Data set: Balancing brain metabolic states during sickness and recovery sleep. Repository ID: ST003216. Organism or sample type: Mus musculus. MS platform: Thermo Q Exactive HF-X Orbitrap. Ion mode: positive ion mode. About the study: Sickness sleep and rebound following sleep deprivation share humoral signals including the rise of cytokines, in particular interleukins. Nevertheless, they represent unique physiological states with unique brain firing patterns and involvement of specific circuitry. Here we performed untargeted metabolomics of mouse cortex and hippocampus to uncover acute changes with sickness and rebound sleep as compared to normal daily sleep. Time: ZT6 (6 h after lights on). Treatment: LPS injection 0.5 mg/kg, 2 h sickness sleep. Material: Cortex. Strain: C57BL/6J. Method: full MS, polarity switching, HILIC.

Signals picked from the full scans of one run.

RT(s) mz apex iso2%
267 110.071 1.5e6 -
267 112.087 1.4e6 -
267 122.071 1.2e6 -
267 97.076 1.1e6 -
267 99.055 9.4e5 -
267 151.098 8.5e5 -
267 140.081 7.2e5 -
267 126.102 6.8e5 -
267 136.087 5.7e5 -
267 111.091 5.6e5 -
267 103.086 5.4e5 -
267 153.113 4.9e5 -
267 163.097 4.7e5 -
267 115.086 4.2e5 -
267 87.091 4.2e5 -
267 149.082 3.8e5 -
267 109.076 3.6e5 -
267 376.232 3.3e5 -
267 179.092 2.9e5 -
268 83.049 5.4e6 -
268 254.140 3.9e6 -
268 237.113 2.6e6 -
268 253.143 9.1e5 -
268 236.117 5.9e5 -
268 137.077 4.1e5 -
268 340.176 3.8e5 -
269 71.049 4.2e6 -
269 219.103 3.6e5 -
272 130.050 2.5e6 -
272 259.095 4.0e5 -
272 201.092 3.0e5 -
272 281.146 2.9e5 -
273 241.203 4.0e6 -
273 160.096 2.6e6 -
274 186.093 3.1e5 -
274 192.068 2.7e5 -
275 384.202 3.2e6 -
275 98.071 1.7e6 -
275 447.180 3.5e5 -
275 152.082 3.4e5 -
275 161.092 3.0e5 -
276 118.086 3.6e6 -
276 303.121 2.9e6 -
276 319.095 7.0e5 -
276 137.067 6.3e5 -
276 302.125 6.1e5 -
276 281.146 4.2e5 -
277 171.112 5.3e6 -
277 228.232 3.5e6 -
277 187.107 8.5e5 -
277 245.118 7.8e5 -
277 442.225 4.0e5 -
278 71.049 5.9e6 -
278 159.062 1.9e6 -
278 423.181 1.8e6 -
278 297.169 1.3e6 41
278 158.117 5.3e5 -
278 271.091 4.6e5 -
279 160.096 3.0e6 -
279 263.129 2.7e6 -
279 155.110 1.6e6 -
279 80.049 1.1e6 -
279 137.084 9.7e5 86
279 137.094 9.0e5 -
279 112.075 6.7e5 -
279 137.085 4.1e5 -
279 215.108 3.9e5 -
281 298.166 5.7e6 -
281 280.143 5.1e6 39
281 425.198 1.5e6 -
281 166.072 1.1e6 -
281 424.202 7.9e5 -
281 383.206 7.7e5 -
281 89.059 6.9e5 -
281 262.132 6.2e5 -
281 528.261 4.3e5 -
281 456.245 3.3e5 -
281 451.244 2.9e5 -
282 82.065 5.9e5 -
282 266.123 5.7e5 -
283 171.112 5.3e6 -
283 255.143 1.2e6 -
283 264.132 3.4e5 -
283 402.139 3.0e5 -
284 71.049 5.6e6 -
284 85.076 2.1e6 -
284 137.082 2.1e6 -
284 304.299 3.6e5 -
286 194.084 3.7e6 -
286 86.060 1.3e6 -
287 135.101 3.1e6 -
287 176.113 2.5e6 -
287 446.218 2.8e5 -
288 130.050 4.7e6 -
288 245.076 2.4e6 -
288 129.104 1.2e6 -
288 258.080 8.6e5 -
288 267.058 5.8e5 -
288 137.095 2.7e5 -
290 197.113 4.9e6 -
